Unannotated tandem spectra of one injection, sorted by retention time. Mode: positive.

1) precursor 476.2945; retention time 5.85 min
mz: [147.0951,251.0322,252.0368,269.0430,307.0978,308.1013,309.1001,363.1630,364.1661,418.2115,419.2219,420.2304,421.2318,474.2785,476.2937]
rel_int: [2,80,8,3,61,7,2,40,10,5,2,8,3,45,100]

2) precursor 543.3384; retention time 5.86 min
mz: [70.0296,169.1138,197.1103,232.1153,256.2531,266.1141,279.1398,284.2827,293.1743,311.2863,321.1704,322.1723,395.2421,396.2479,407.2334,408.2370,409.2461,470.3266,487.2707,541.3216,541.3653,543.3367]
rel_int: [2,2,2,3,2,3,3,4,2,4,4,11,3,5,100,24,3,3,3,2,5,35]

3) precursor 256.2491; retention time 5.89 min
mz: [88.0462,102.0632,121.0719,130.0977,148.9952,158.1281,183.0322,229.0471,256.2493]
rel_int: [13,22,5,6,4,4,5,4,100]

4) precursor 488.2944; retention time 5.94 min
mz: [149.0735,190.1032,211.1264,229.1380,358.1565,376.1649,432.2299,433.2327,434.2487,488.2937]
rel_int: [1,1,1,1,1,1,11,3,1,100]

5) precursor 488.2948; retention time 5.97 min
mz: [144.9112,149.0725,169.1147,211.1264,229.1386,264.1083,267.0258,279.1460,323.0873,363.1633,376.1671,379.1571,432.2287,433.2357,434.2430,435.2439,485.2386,485.3345,488.2943]
rel_int: [1,1,1,1,1,1,1,1,1,1,1,1,9,2,3,1,1,1,100]

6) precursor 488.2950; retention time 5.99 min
mz: [211.1245,229.1386,231.0932,264.1115,267.0254,311.2835,323.0956,324.0923,379.1630,432.2310,433.2340,434.2512,488.2960]
rel_int: [3,4,2,4,2,2,8,2,4,15,4,3,100]

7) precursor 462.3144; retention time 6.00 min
mz: [171.1168,188.0893,225.0299,281.0374,350.1818,459.3553,460.3499,462.3131]
rel_int: [7,4,6,4,14,5,6,100]

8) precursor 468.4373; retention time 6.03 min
mz: [81.0371,85.0322,102.0627,123.0914,171.0450,311.2838,312.2876,328.3108,329.3123,368.3444,369.3473,370.3503,468.4354]
rel_int: [4,4,12,5,3,73,20,16,7,100,27,3,36]

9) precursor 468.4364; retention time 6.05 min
mz: [62.0261,84.0484,85.0339,95.0542,102.0621,184.1433,267.2512,311.2827,312.2877,313.2934,328.3096,329.3115,368.3435,369.3484,370.3501,468.4342]
rel_int: [3,5,5,4,11,4,4,71,17,3,18,4,100,37,3,31]

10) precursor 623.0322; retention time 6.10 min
mz: [125.9653,269.9239,274.9193,287.9359,289.9320,290.9144,291.9260,311.9371,329.9489,331.9431,333.9396,351.9510,353.9459,373.9572,391.9676,393.9634,395.9592,413.9704,415.9667,455.9831,457.9787,475.9898,477.9852,478.9832,540.0045,541.0070,558.0156,623.0320]
rel_int: [4,5,4,6,8,4,4,4,4,13,5,9,5,4,4,25,6,16,14,22,7,22,39,4,100,9,33,79]

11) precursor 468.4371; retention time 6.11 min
mz: [102.0613,123.0910,311.2834,312.2871,328.3127,329.3124,368.3433,369.3479,394.3604,412.3762,468.4384]
rel_int: [16,6,76,21,8,6,100,43,8,9,45]

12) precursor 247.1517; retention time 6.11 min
mz: [70.0315,98.0294,120.0547,124.0602,125.0452,148.0635,149.0667,153.0425,154.0499,165.0941,189.0935]
rel_int: [6,8,33,100,8,24,5,5,26,9,5]

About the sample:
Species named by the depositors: Skin microbe isolates
Mass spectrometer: impact HD
Medium: TSB
Setting: human skin isolate
Material: culture extract of skin isolate
Extract: SPE HLB, 100% MeOH elution
Project: Human Skin Microbiome Isolates
Repository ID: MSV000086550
